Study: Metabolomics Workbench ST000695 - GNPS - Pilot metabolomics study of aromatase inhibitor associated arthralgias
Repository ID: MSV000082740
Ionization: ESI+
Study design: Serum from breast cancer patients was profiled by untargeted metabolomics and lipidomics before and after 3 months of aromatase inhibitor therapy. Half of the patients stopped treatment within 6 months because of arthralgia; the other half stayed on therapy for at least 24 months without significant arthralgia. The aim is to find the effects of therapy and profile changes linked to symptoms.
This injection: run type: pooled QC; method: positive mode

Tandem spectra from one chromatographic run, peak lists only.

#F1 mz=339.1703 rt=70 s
98.9751 21
129.0717 19
158.9962 40
159.0305 10
219.0168 36
219.0555 11
227.0484 81
256.9624 36
283.1118 100
339.1752 55

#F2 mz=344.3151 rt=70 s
153.0678 8
157.0995 12
215.0198 6
215.0296 4
251.0506 4
309.2173 5
326.2384 5
326.2622 4
327.0756 100
344.3163 20

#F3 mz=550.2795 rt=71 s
119.0489 16
265.1032 22
399.1796 57
505.2188 16
515.3754 29
533.2139 12
533.2367 24
533.2618 14
533.3790 35
550.2836 100

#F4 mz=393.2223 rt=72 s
59.0619 8
149.0234 100
268.0125 35
291.2310 48
357.2779 40
375.2858 27
376.2461 27
393.2237 63

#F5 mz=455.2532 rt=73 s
59.0626 74
391.3598 2
401.3368 1
437.3697 4
455.2532 100

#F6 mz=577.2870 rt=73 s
59.0634 11
195.0361 8
419.1806 4
435.1677 2
448.2630 3
517.2932 3
559.3495 3
560.3909 10
575.5045 6
577.2875 100

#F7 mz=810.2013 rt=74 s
397.1996 37
557.1658 2
616.1747 100
810.2022 97

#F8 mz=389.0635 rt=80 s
116.9677 24
134.9796 3
195.0356 100
207.0351 4
223.0616 4
281.0504 3
355.0652 3
371.0522 22
389.0618 7

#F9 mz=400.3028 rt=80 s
121.0664 13
133.0656 72
165.0894 11
209.1126 14
233.1152 33
249.1105 100
271.1545 90
383.1882 13
383.2739 96
400.3008 40

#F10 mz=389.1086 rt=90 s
116.9685 29
134.9772 4
149.0450 5
195.0359 100
207.0326 15
223.0645 18
225.0424 6
281.0532 14
297.0840 7
371.0552 20

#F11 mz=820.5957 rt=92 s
133.0874 2
177.1132 1
483.2462 2
518.3208 5
520.3357 1
542.3201 22
635.3840 10
803.5618 1
803.5901 1
820.5977 100

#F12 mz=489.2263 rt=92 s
59.0622 51
59.0695 25
105.0700 32
119.0434 9
129.0583 12
135.0854 9
195.0324 27
268.1702 13
416.2175 43
489.2265 100

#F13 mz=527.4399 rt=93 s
59.0627 17
104.1101 6
184.0722 7
219.1754 3
240.0991 3
313.2777 2
407.1776 3
468.2794 13
475.2401 4
527.4434 100

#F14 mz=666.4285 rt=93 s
184.0742 13
195.0364 4
313.2773 2
527.2972 2
527.3156 12
534.2878 3
568.3286 1
606.2920 1
649.3017 17
666.4269 100

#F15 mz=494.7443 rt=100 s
104.1115 14
166.0600 13
184.0740 100
282.2866 23
300.2874 68
435.1625 43
435.1828 22
441.3329 43
459.3469 59
476.3140 30

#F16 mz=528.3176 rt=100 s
184.0751 21
313.2796 10
387.2884 26
419.2536 6
469.2652 7
469.2958 7
478.3282 20
510.2993 13
511.3948 5
528.3182 100

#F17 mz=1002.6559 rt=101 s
104.1069 1
184.0731 1
478.3235 1
496.3384 9
518.3215 6
534.2914 2
754.9966 1
991.6663 24
992.6576 1
1002.6555 100

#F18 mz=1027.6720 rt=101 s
496.3394 13
518.3158 8
524.3506 2
991.6556 5
991.6854 4
992.6620 4
1013.6310 9
1013.6702 7
1014.6305 4
1027.6660 100

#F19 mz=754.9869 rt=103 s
104.1080 7
184.0717 9
459.2494 22
478.3277 8
496.3393 78
518.3193 100
754.9880 50

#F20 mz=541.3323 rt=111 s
104.1072 7
184.0719 7
281.2485 4
496.3382 50
504.3451 12
505.4257 6
506.4290 9
511.7926 4
523.4313 9
541.3287 100

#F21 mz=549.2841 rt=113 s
59.0623 14
184.0736 10
185.0767 4
195.0352 3
435.1741 1
437.1919 6
485.2581 2
490.2459 1
547.5331 1
549.2845 100

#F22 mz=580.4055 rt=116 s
104.1077 3
184.0735 13
504.3464 6
522.3555 100
580.4065 12

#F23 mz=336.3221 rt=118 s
89.0607 22
133.0875 8
151.0967 100
319.2859 44

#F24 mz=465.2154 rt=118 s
119.0871 10
197.0723 9
220.1241 31
223.1486 12
235.1484 100
237.1638 30
281.1090 10
299.1233 12
313.1345 8
331.1446 49

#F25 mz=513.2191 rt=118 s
184.0762 2
195.0357 4
232.9827 4
250.9886 5
319.1913 4
393.1789 3
457.1516 100
460.3872 3
478.3985 4
513.2191 63

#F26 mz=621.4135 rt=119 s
104.1085 2
184.0716 5
341.1915 6
426.3540 2
505.2647 2
522.3568 16
561.3028 3
561.3813 5
563.4276 4
621.4186 100

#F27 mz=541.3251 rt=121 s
219.1743 28
281.2474 11
483.3640 40
488.4146 16
496.3441 15
505.4206 14
506.4271 39
523.4260 19
524.4310 35
541.3298 100

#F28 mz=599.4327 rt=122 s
59.0627 8
184.0717 5
217.0164 5
219.1737 7
319.1947 100
337.2072 24
364.1820 4
435.1676 5
470.2334 15
526.2908 9

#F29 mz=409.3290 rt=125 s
57.0731 8
59.0629 5
151.0726 9
181.0822 5
308.2040 5
321.2252 9
349.0583 5
391.2936 7
392.3404 4
409.3326 100

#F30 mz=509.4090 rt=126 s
184.0723 46
223.0500 50
224.0573 32
397.0512 74
435.1714 30
436.1663 64
451.3649 31
453.1202 100
453.1395 31
464.1417 72

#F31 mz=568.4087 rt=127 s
104.1079 3
184.0736 11
492.3435 6
510.3544 100
568.4073 14

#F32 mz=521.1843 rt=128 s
59.0637 18
184.0721 11
213.0533 24
259.0140 32
314.1230 12
448.1935 18
465.1805 100
504.2577 54
510.3490 14
521.1857 29

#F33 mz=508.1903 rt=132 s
104.1077 44
184.0746 22
322.0329 14
323.0327 17
378.0952 39
379.0982 64
434.1576 27
435.1585 88
491.2249 100
508.1884 28

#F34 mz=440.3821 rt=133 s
89.0602 10
133.0866 11
134.0898 8
239.1490 23
240.1514 38
241.1542 36
279.2217 6
405.3352 6
423.3552 49
440.3814 100

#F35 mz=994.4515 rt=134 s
321.0328 2
377.0913 17
433.1537 40
489.2167 100
506.2404 32
865.2985 11
921.3461 5
977.4185 10
994.4484 37

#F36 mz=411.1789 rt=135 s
59.0637 2
133.0663 22
149.0222 14
217.0182 100
232.9959 2
293.0043 4
310.1678 12
394.2178 8
394.2406 6
411.1765 50

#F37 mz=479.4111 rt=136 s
59.0621 85
195.0502 18
297.2180 28
299.1867 100
317.1940 17
359.2031 83
377.2199 36
378.2007 31
399.2961 19
443.3428 61

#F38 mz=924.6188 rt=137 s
195.1243 25
377.3263 50
394.3523 100
531.2756 5
546.3502 2
548.3060 4
924.6146 16

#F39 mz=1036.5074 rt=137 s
119.0863 4
397.2023 5
411.1855 3
506.3608 2
531.2733 100
547.2680 3
548.2996 43
1036.5085 30

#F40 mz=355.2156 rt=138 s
295.1944 100
313.2070 34
331.2220 2

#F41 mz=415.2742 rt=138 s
119.0860 4
295.1954 100
313.2061 32
331.2196 2
355.2160 24
373.2300 5

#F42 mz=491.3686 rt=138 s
195.0393 10
211.1338 3
239.1646 16
267.1916 9
321.0372 6
377.0980 3
379.0988 7
433.2605 2
435.1614 17
491.3708 100

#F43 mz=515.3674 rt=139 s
247.1690 16
265.1768 23
273.1852 16
291.1954 12
434.4155 6
444.4017 6
462.3987 3
480.4125 7
498.4057 3
515.3727 100

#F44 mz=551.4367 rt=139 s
119.0856 21
120.0904 12
237.1596 5
238.1653 6
295.1956 94
309.1287 5
313.2069 39
400.2125 4
534.2860 100
551.4339 96

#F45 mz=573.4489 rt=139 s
195.0372 14
317.1865 15
453.1795 40
471.1919 12
513.2308 5
513.3182 20
532.1639 5
543.3513 10
555.4315 4
573.4428 100

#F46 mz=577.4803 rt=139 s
119.0866 39
120.0902 13
133.0645 9
263.1295 14
398.2029 12
531.2687 9
532.2798 100
541.4587 9
559.4691 39
577.4813 94

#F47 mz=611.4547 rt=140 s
279.2317 13
280.2362 11
295.1945 98
313.2039 30
355.2148 11
551.4330 100
558.4606 23
569.4446 15
576.4700 57
594.4769 44

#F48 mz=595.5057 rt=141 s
279.2318 13
375.3673 8
391.3550 16
401.1992 15
405.3698 16
435.3435 22
559.4733 55
560.4775 46
577.4788 100
578.4818 11

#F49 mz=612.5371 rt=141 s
279.2320 15
375.3619 6
391.3562 15
405.3724 13
435.3477 18
541.4593 5
552.4351 5
559.4727 58
577.4822 100
595.4933 70

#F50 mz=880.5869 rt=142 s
119.0856 6
151.0968 6
333.2954 6
350.3252 15
397.1998 4
411.1795 6
531.2733 100
548.3013 58
820.5630 10
880.5929 10

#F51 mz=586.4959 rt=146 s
89.0610 23
133.0860 38
177.1109 19
281.2483 27
317.2676 22
371.2258 44
372.2309 96
373.2341 100
551.4697 30
569.4644 54

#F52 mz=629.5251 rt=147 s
89.0609 14
133.0864 30
134.0891 9
177.1113 19
178.1160 7
371.2263 5
372.2350 5
415.2534 84
416.2575 100
612.4742 23

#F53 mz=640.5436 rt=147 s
279.2306 6
489.1814 8
525.3706 8
543.3453 22
543.8487 6
559.4799 8
577.4833 21
580.2843 11
623.2591 7
640.5507 100

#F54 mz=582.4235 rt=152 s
104.1081 2
184.0740 11
506.3618 7
524.3715 100
582.4238 10

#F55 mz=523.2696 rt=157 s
59.0626 17
104.1085 6
184.0719 24
185.0767 6
403.2098 31
463.2209 6
492.2938 4
505.3476 9
505.4297 18
523.2704 100

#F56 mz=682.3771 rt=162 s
337.0234 2
393.0845 3
525.1791 11
581.2435 51
622.3408 4
637.3058 100
680.1880 3

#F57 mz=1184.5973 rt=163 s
119.0877 2
397.2014 5
411.1807 2
531.2748 100
548.3011 12
637.3038 4
1184.5952 38

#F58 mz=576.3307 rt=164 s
119.0861 33
133.0665 5
235.1474 4
263.1288 10
307.1169 3
397.2015 15
411.1752 5
531.2712 100
558.4662 2
576.3325 57

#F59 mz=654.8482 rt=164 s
337.0242 8
393.0868 8
469.1174 4
525.1802 24
526.1834 3
581.2415 73
582.2471 14
637.3029 100
638.3103 41

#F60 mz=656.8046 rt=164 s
525.1802 3
526.1818 5
527.1849 9
581.2421 10
582.2429 10
583.2484 39
637.3051 22
639.3111 100
640.3122 4
656.8123 5

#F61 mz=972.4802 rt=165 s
581.2438 14
637.3049 100
654.3309 28
972.4813 19

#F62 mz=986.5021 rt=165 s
581.2391 20
637.3047 100
638.3135 6
654.3307 22
660.2977 4
675.2634 5
676.2620 5
682.3624 79
683.3677 4
986.5005 27

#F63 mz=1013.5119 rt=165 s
376.3174 23
581.2394 8
637.3008 94
654.3321 9
654.3516 8
659.2758 24
736.4103 82
974.9246 100
975.4326 10
1013.5164 29

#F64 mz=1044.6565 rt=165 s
195.1230 25
391.3419 64
408.3692 100
637.3035 8
654.3298 5
659.2913 3
974.9448 3
984.5078 4
984.5401 6
1044.6697 8

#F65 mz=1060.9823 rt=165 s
195.0349 40
581.2457 32
637.3002 100
637.3273 14
638.2938 7
654.3311 25
831.2930 12
831.3162 37
831.3469 57
1060.9949 14

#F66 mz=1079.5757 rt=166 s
119.0855 6
397.2035 7
411.1735 3
412.1877 3
531.2757 97
532.2785 100
548.2946 13
549.3045 12
659.2916 5
1079.5754 59

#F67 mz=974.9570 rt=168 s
581.2437 15
637.3038 100
638.3098 20
639.3131 14
640.3107 8
654.3319 16
655.3325 6
659.2863 66
966.4429 4
974.9606 73

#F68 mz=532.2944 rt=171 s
119.0864 100
120.0894 38
133.0651 17
134.0686 6
263.1292 11
264.1328 11
307.1191 6
397.2041 7
398.2047 19
412.1841 13

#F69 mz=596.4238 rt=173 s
137.0603 7
279.2319 6
403.3579 30
525.4620 9
543.3672 8
543.4805 26
561.4877 100
578.4871 8
579.4962 22
596.4190 47

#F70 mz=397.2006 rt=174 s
119.0856 69
133.0633 12
135.0809 7
149.0225 10
150.0272 15
256.9671 11
263.1296 15
277.0292 11
380.2152 8
397.2011 100

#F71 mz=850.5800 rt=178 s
119.0873 8
263.1322 5
303.2911 12
320.3153 12
397.2071 4
531.2724 100
548.2859 6
548.3016 4
569.2333 6
850.5785 32

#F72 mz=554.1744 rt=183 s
207.0324 8
223.0635 33
266.9990 18
281.0513 24
297.0823 7
355.0705 81
371.1014 100
519.1384 5
537.1483 10
554.1755 20

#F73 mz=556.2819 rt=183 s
223.0632 20
225.0609 18
283.0484 16
355.0692 26
356.0712 16
357.0686 71
371.1016 35
372.1017 24
373.1003 100
539.2548 33

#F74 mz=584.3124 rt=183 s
159.0808 21
357.0649 12
371.1111 6
372.1047 12
373.0971 47
483.1871 10
521.1331 10
539.2554 88
567.4774 7
584.3170 100

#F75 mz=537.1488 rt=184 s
207.0316 6
223.0638 16
266.9988 27
281.0512 16
285.0111 7
355.0691 86
371.1016 100
403.2009 5
481.1532 13
537.1508 9

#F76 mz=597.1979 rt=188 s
59.0623 100
165.0873 23
195.0389 35
281.2445 27
319.2352 28
403.2149 23
537.2800 74
561.4574 22
561.4836 16
561.5026 16

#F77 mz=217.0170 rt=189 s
59.0607 4
83.0522 3
98.9738 11
115.9555 3
130.0784 3
155.0681 7
158.0159 7
173.0788 11
175.9828 8
217.0194 100

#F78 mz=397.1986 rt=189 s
119.0856 100
149.0244 68
150.0272 45
171.1200 27
216.9493 22
256.9612 29
263.1303 75
276.9279 24
380.2052 43
397.1963 76

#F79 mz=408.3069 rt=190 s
81.0199 11
149.0238 11
206.1526 8
221.1763 67
250.1782 100
266.1735 26
362.3035 23
391.3363 10
406.2938 16
408.3090 78

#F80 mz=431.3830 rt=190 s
116.9705 5
173.1318 7
195.0364 26
209.1543 4
226.1804 4
228.1983 7
237.0831 52
244.1891 22
312.3090 6
431.3841 100

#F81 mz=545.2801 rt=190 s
144.9439 2
165.0384 2
183.0428 14
229.0036 31
295.2321 4
321.2365 6
361.0972 3
379.1087 11
435.1703 100
545.2800 38

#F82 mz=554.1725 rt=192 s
207.0333 7
223.0639 26
266.9994 15
281.0511 20
285.0110 5
297.0822 7
355.0705 60
371.1027 100
537.1451 9
554.1759 17

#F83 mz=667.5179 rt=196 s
309.2094 13
323.2262 50
327.2172 4
341.2360 17
359.2459 1
383.2450 6
401.2538 1
607.4962 53
625.5077 5
667.5163 100

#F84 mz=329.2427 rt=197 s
69.0715 1
71.0852 2
117.0726 1
137.0610 1
269.1830 1
294.2398 5
312.2950 3
329.2436 100

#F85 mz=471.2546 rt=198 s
328.2948 15
408.3910 1
436.2834 14
436.3056 4
454.2188 1
454.3046 10
454.3933 1
471.2545 100

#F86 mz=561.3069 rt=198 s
195.0336 2
217.0174 100
366.1369 2
367.2836 7
481.2114 2
501.2753 4
561.3083 21

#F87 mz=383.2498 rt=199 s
81.0702 2
191.1785 2
309.2201 2
323.2264 100
324.2384 4
341.2389 39
342.2333 2
359.2480 2
366.3098 3
383.2541 35

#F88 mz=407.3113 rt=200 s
59.0661 2
195.0371 5
207.0322 2
261.2082 2
354.2541 3
362.2680 6
371.3295 3
372.2738 3
390.2822 2
407.3107 100

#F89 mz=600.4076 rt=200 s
219.1743 72
220.1784 98
221.1812 75
222.1835 19
458.3413 3
547.5013 25
565.5270 7
582.4580 8
583.3830 25
600.4118 100

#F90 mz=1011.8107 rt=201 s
401.2675 3
415.2086 3
667.5183 100
668.5159 3
685.5323 2
727.5408 10
951.7869 21
1011.8113 73

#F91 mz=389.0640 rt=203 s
116.9677 22
134.9778 3
195.0358 100
329.2442 2
371.0555 21
389.0653 6

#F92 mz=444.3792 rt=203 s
59.0629 67
250.1756 2
309.2094 1
310.2119 4
323.2256 3
324.2305 14
342.2404 6
384.2488 5
409.3672 2
444.3805 100

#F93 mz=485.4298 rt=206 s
59.0672 8
83.0904 10
100.1139 72
232.9741 10
297.0767 7
323.2324 39
324.2270 100
341.2350 23
342.2407 25
384.2515 54

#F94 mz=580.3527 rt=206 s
116.9679 9
184.0740 4
195.0361 100
298.3196 2
355.0713 3
524.3732 31
562.4943 8
563.2850 2
580.3522 30

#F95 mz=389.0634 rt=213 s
116.9683 24
134.9789 4
152.9906 2
195.0356 100
329.0084 4
371.0541 16
389.0645 4

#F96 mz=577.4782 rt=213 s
119.0854 16
195.0343 9
391.3557 23
435.3505 7
477.3893 10
532.2781 42
541.4523 8
541.4737 13
559.4742 87
577.4855 100

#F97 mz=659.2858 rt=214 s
553.2682 2
659.2831 100

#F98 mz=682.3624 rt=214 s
119.0891 5
133.0696 4
165.0406 2
531.2695 10
581.2739 7
637.2913 6
637.3383 37
665.2915 3
665.3399 10
682.3625 100

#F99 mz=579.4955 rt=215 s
184.0722 21
185.0736 8
279.2323 10
419.3253 13
437.3492 13
525.4755 16
543.4742 23
561.4230 27
561.4841 65
579.4892 100

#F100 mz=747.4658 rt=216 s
276.0975 14
438.2010 13
456.2137 14
506.1889 46
562.2535 41
562.2908 10
618.3122 100
674.3768 46
730.4413 20
747.4651 56
